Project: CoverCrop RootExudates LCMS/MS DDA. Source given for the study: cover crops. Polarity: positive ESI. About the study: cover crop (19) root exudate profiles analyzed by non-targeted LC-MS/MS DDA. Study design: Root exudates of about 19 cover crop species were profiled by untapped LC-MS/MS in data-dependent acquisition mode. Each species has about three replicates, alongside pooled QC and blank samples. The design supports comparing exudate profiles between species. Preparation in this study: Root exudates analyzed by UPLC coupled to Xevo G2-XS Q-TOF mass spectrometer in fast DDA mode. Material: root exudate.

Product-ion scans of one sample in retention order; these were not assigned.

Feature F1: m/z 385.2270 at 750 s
mz = np.array([105.0677,135.1145,161.0434,228.0794,257.8793,271.1516,271.1692,283.2457,297.1684,311.1900,325.2141,345.2695,367.1589,368.2440])
i = np.array([0.57,0.64,0.41,0.40,0.40,0.47,0.39,0.97,0.40,0.70,0.57,0.43,0.40,1.00])

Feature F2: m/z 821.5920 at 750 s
mz = np.array([226.1449,399.2436,563.9739,579.9559,603.4150,637.2989,650.9027,736.3683,737.4863,739.5528,775.3841,784.0170,814.0534,821.5995])
i = np.array([0.02,0.02,0.02,0.02,0.03,0.02,0.03,0.03,0.02,0.02,0.02,0.02,0.02,1.00])

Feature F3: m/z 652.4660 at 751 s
mz = np.array([97.0681,141.0212,152.1111,159.1404,281.0461,311.0450,351.2072,483.3098,485.3959,493.0869,531.8590,561.3613,625.3577,652.4729])
i = np.array([0.04,0.03,0.03,0.05,0.03,0.03,0.05,0.04,0.03,0.07,0.06,0.03,0.04,1.00])

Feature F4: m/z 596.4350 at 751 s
mz = np.array([89.0596,145.1054,254.1814,270.0862,293.2032,302.2145,307.2515,351.8767,400.2567,429.1173,430.2456,574.3707,586.3552,596.4379])
i = np.array([0.10,0.14,0.06,0.06,0.06,0.06,0.10,0.06,0.08,0.07,0.08,0.06,0.07,1.00])

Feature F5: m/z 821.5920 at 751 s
mz = np.array([64.9778,207.0729,528.3109,577.3518,637.5168,638.0109,675.8283,685.4603,736.9650,743.4344,781.3856,790.4120,816.2778,821.5991])
i = np.array([0.03,0.03,0.03,0.03,0.03,0.05,0.03,0.06,0.03,0.03,0.03,0.03,0.03,1.00])

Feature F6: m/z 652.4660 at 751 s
mz = np.array([115.0842,160.1093,172.8779,175.1190,215.1691,308.8198,324.1579,386.1233,397.2129,402.1210,435.2505,563.3920,576.4340,595.3627])
i = np.array([0.46,0.67,0.30,0.30,0.34,1.00,0.29,0.48,0.41,0.40,0.30,0.60,0.35,0.29])

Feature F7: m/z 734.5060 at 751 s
mz = np.array([117.0946,175.0612,271.1962,397.7648,431.2021,442.2812,443.2915,528.3821,533.0518,554.4758,604.4351,619.4292,726.0295,734.5150])
i = np.array([0.05,0.02,0.06,0.03,0.02,0.02,0.02,0.03,0.02,0.02,0.02,0.02,0.07,1.00])

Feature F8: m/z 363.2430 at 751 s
mz = np.array([134.0179,161.0196,163.0559,191.0994,207.1161,221.1404,303.1540,305.1353,314.2832,335.2423,346.0995,346.2903,349.2182,363.2478])
i = np.array([0.65,0.54,0.61,0.72,0.54,0.70,1.00,0.89,0.72,0.56,0.54,0.87,0.96,0.54])

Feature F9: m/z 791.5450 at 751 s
mz = np.array([193.1590,335.0464,438.9172,465.3592,530.5797,635.5021,650.4440,707.8939,721.2317,733.4186,734.5504,751.2747,773.5149,791.5461])
i = np.array([0.02,0.02,0.02,0.03,0.02,0.03,0.02,0.04,0.03,0.02,0.02,0.02,0.03,1.00])

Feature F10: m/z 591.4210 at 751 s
mz = np.array([123.0861,231.0199,238.0897,314.2956,354.1680,439.2531,439.3323,481.2490,482.3256,507.3697,550.3332,572.3383,575.3120,591.4290])
i = np.array([0.31,0.27,0.17,0.19,0.15,0.23,0.20,0.15,0.19,0.20,0.33,0.20,0.18,1.00])

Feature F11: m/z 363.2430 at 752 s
mz = np.array([89.0564,121.0974,149.0490,149.1273,154.0857,163.0576,177.0775,177.1658,187.1616,257.2159,261.1793,317.2327,322.2466,346.2843])
i = np.array([0.62,0.73,0.94,0.67,0.56,0.58,1.00,0.61,0.51,0.67,0.83,0.56,0.76,0.56])

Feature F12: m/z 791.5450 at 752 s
mz = np.array([100.1114,139.0583,140.1087,173.0168,457.1533,548.2382,590.2734,639.7833,691.2997,720.3785,734.5230,751.7086,764.4451,791.5509])
i = np.array([0.03,0.04,0.03,0.03,0.03,0.03,0.03,0.08,0.05,0.03,0.03,0.16,0.03,1.00])

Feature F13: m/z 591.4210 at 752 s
mz = np.array([186.0899,186.9106,225.0230,278.1687,280.1728,352.0868,417.1007,462.4963,507.3790,507.3970,530.3678,534.9383,551.4133,569.3416])
i = np.array([0.73,0.49,0.49,0.51,0.80,0.80,0.55,0.73,0.53,1.00,0.86,0.69,0.51,0.61])

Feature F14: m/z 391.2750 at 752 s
mz = np.array([121.1095,149.0294,149.1292,151.0660,164.9305,191.0663,205.1103,218.1135,222.0781,234.0588,248.1637,271.2559,342.3397,351.2770])
i = np.array([1.00,0.97,0.49,0.56,0.51,0.56,0.51,0.44,0.53,0.43,0.60,0.77,0.44,0.52])

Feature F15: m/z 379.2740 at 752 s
mz = np.array([95.0815,111.1199,123.1137,143.9622,147.1175,192.1774,233.2296,255.1704,256.2595,256.2665,257.2712,303.3165,338.3394,339.2750])
i = np.array([0.32,0.24,0.42,0.26,0.35,0.27,0.28,0.31,0.21,0.43,0.49,0.22,1.00,0.78])

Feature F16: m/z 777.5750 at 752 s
mz = np.array([209.0842,243.1587,262.1742,392.2346,406.8925,417.7426,480.9874,541.2423,602.4838,685.4166,716.5455,737.3478,768.4920,777.5760])
i = np.array([0.02,0.02,0.02,0.03,0.02,0.03,0.02,0.02,0.03,0.03,0.02,0.02,0.02,1.00])

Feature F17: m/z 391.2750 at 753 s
mz = np.array([137.1351,137.1411,149.0398,159.1210,161.1335,163.0630,205.0386,205.1055,217.1921,301.2889,326.2993,341.3166,343.1596,351.2717])
i = np.array([0.42,0.36,0.68,0.60,0.26,1.00,0.26,0.38,0.26,0.38,0.30,0.88,0.52,0.39])

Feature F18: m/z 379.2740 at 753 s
mz = np.array([81.0780,105.0668,119.0947,123.1175,131.0867,133.1021,149.1381,248.0596,256.2645,329.3311,336.1476,338.3365,339.2687,339.2823])
i = np.array([0.40,0.23,0.29,0.44,0.27,0.44,0.45,0.23,1.00,0.29,0.28,0.22,0.54,0.62])

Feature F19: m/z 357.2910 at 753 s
mz = np.array([69.0677,97.1031,147.0815,161.0571,161.0873,161.1269,162.1287,193.1485,205.0844,232.1865,259.2144,286.1625,339.2168,357.2932])
i = np.array([0.43,0.47,0.34,0.76,0.39,0.40,0.33,0.56,1.00,0.48,0.30,0.38,0.67,0.65])

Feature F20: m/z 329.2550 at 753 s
mz = np.array([85.1054,95.0914,111.0085,133.0726,185.0640,189.1110,203.1181,233.1007,245.2194,266.1747,272.1466,286.1605,287.1739,300.1776])
i = np.array([0.53,0.97,0.71,0.71,0.69,0.44,0.71,0.44,0.45,0.44,0.63,0.66,1.00,0.48])

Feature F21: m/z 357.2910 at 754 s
mz = np.array([62.9879,84.0970,97.1055,109.1038,115.0600,121.1012,161.0984,210.1254,233.0749,252.8604,256.1242,256.8740,277.2180,317.2080])
i = np.array([0.71,1.00,0.58,0.54,0.54,0.94,0.52,0.98,0.98,0.56,0.56,0.58,0.54,0.65])

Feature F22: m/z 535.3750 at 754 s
mz = np.array([121.1057,253.1704,255.2328,256.2601,279.2605,312.3254,367.1444,368.1473,388.2859,391.2492,395.1348,439.2562,494.2454,532.9756])
i = np.array([0.36,0.46,1.00,0.37,0.50,0.34,0.36,0.80,0.63,0.47,0.40,0.40,0.40,0.49])

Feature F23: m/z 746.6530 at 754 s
mz = np.array([195.0070,297.8058,302.1870,303.1536,341.1408,386.1979,466.3963,489.3269,612.3051,663.4980,664.9728,674.3434,689.2992,704.5641])
i = np.array([0.75,0.49,0.49,0.58,1.00,0.39,0.63,0.44,0.49,0.46,0.60,0.60,0.47,0.42])

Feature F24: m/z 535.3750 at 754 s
mz = np.array([113.1097,155.0209,171.0101,223.1228,261.9890,298.1678,312.1980,335.1054,393.7343,409.1405,438.2917,475.3981,478.4380,495.3817])
i = np.array([0.52,0.50,1.00,0.48,0.48,0.81,0.76,0.48,0.52,0.52,0.83,0.91,0.61,0.61])

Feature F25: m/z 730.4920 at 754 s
mz = np.array([159.0762,184.0885,253.1257,268.7237,269.7036,312.7548,507.2589,522.1321,578.2795,589.4814,590.4648,590.4880,672.3854,722.3661])
i = np.array([0.07,0.15,0.08,0.07,0.08,0.07,0.06,0.10,0.12,1.00,0.23,0.13,0.15,0.09])

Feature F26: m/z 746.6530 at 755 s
mz = np.array([186.1351,201.1137,221.1447,222.1456,383.2877,387.2263,420.2376,480.7647,531.2646,548.3434,580.8954,610.4355,675.2950,728.3054])
i = np.array([0.89,1.00,0.41,0.50,0.39,0.44,0.53,0.41,0.69,0.38,0.44,0.77,0.44,0.47])

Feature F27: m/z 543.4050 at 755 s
mz = np.array([120.0066,121.1015,139.9093,167.0838,245.1564,260.8242,271.1614,326.2252,344.0529,483.4122,496.3394,500.4673,502.2856,534.7927])
i = np.array([0.53,0.49,0.49,0.64,0.62,0.47,0.47,0.62,0.47,0.56,1.00,0.91,0.58,0.62])

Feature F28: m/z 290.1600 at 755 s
mz = np.array([77.0417,149.1298,234.1300,247.1376,248.1035,260.1507,261.1450,261.1655,272.1410,274.1503,275.1720,277.0989,283.2467,286.1806])
i = np.array([0.29,0.36,0.40,0.61,0.58,0.29,0.32,0.81,0.33,0.82,1.00,0.69,0.29,0.78])

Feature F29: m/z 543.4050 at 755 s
mz = np.array([149.0240,223.0332,261.2249,309.2253,321.0648,339.1922,339.2968,348.2899,367.1295,396.4190,415.4197,417.2851,485.4001,498.3437])
i = np.array([0.60,0.47,0.87,0.56,0.56,0.56,0.47,0.56,0.51,0.58,0.56,1.00,0.56,0.51])

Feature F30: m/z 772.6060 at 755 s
mz = np.array([97.1057,103.0786,149.1198,174.1049,191.1330,233.0954,271.2542,407.4875,435.2597,494.4023,572.0464,664.6745,704.6557,750.5176])
i = np.array([0.32,0.30,0.25,0.34,0.33,0.68,0.33,0.24,0.25,0.26,0.34,0.24,1.00,0.58])
